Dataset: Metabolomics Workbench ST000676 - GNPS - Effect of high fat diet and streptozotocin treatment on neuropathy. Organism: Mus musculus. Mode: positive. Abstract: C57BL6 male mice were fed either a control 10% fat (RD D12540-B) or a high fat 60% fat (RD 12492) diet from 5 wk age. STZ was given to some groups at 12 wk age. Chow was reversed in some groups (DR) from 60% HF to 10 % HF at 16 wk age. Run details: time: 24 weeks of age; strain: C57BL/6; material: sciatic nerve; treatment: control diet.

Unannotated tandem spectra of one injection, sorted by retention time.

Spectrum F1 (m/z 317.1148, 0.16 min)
59.0626 2;
88.1100 2;
98.9740 4;
128.9528 1;
154.9338 2;
196.9190 1;
196.9419 1;
214.9533 2;
246.2375 1;
254.1407 1;
254.2107 1;
256.9631 38;
257.0270 1;
257.2467 2;
257.9700 3;
258.2477 2;
259.1717 1;
272.2249 1;
274.9834 1;
282.2095 1;
282.2506 3;
298.9526 3;
299.1479 1;
299.2490 2;
300.1532 1;
300.2174 2;
300.2563 2;
317.1141 100

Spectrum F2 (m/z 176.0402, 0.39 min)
58.0647 8;
60.0817 4;
62.9811 1;
74.9351 3;
86.0992 1;
86.9936 9;
93.9412 4;
95.0869 2;
98.9592 3;
98.9740 14;
99.0772 3;
102.1324 12;
118.0823 12;
118.1153 6;
134.0179 36;
135.0077 18;
141.0585 2;
141.0885 17;
143.0037 5;
158.0273 26;
159.0964 9;
176.0371 100

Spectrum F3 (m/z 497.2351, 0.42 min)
136.9398 93;
202.9698 1;
218.9434 74;
234.9170 46;
300.9465 31;
316.9208 100;
317.9239 1;
332.8935 26;
398.9242 38;
414.8972 9;
497.2337 40

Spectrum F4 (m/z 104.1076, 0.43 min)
56.0558 1;
57.8905 1;
58.0675 21;
59.0746 2;
59.9011 1;
60.0833 30;
62.0544 1;
104.1075 100

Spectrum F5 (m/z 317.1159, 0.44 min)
136.9400 100;
218.9433 52;
234.9174 25;
317.1149 35

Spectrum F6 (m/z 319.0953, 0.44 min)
94.9303 2;
122.9250 1;
136.9400 19;
138.9382 27;
176.8703 1;
176.9320 1;
218.9440 7;
220.9035 2;
220.9410 15;
234.9167 2;
236.9153 9;
274.9124 4;
319.0976 100

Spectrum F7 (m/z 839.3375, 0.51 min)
425.1368 49;
453.1678 100;
839.3416 15

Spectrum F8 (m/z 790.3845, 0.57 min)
105.0712 4;
121.0663 2;
147.0653 1;
267.1243 7;
281.1033 2;
369.1688 3;
387.1794 100;
404.2069 62;
415.2129 4;
432.2357 1;
437.1833 1;
438.1973 2;
453.1552 1;
454.1712 1;
605.5467 67;
730.1751 1;
790.3751 41

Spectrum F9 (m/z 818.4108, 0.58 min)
105.0707 1;
119.0860 10;
135.0807 2;
267.1227 2;
281.1389 6;
295.1181 2;
387.1806 29;
397.2012 2;
404.2072 20;
415.2119 100;
432.2388 58;
818.4100 33

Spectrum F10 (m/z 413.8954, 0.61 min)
88.1126 80;
119.0861 51;
120.0887 59;
133.0641 44;
133.0779 27;
261.1114 50;
280.1301 39;
294.1949 40;
341.2029 100;
397.1820 31;
397.1961 92;
397.2875 46

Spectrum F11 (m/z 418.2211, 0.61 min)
91.0558 1;
107.0838 1;
108.0890 1;
115.0585 1;
119.0858 42;
120.0891 40;
121.0924 11;
122.0940 2;
129.0540 1;
133.0638 1;
135.0802 5;
136.0854 3;
137.0885 2;
267.1252 1;
282.1399 1;
283.1469 1;
284.1378 1;
298.1279 2;
327.1500 1;
337.2186 1;
377.1181 1;
383.2182 1;
383.2336 3;
387.1703 1;
401.0973 1;
401.2040 4;
401.3211 2;
418.2177 100

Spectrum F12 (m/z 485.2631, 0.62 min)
71.0623 32;
119.0853 1;
124.9915 1;
177.1213 1;
185.0081 1;
283.1710 2;
284.1810 3;
365.0984 3;
425.1335 5;
450.3524 2;
453.1791 1;
467.3069 1;
468.3589 3;
485.2610 100
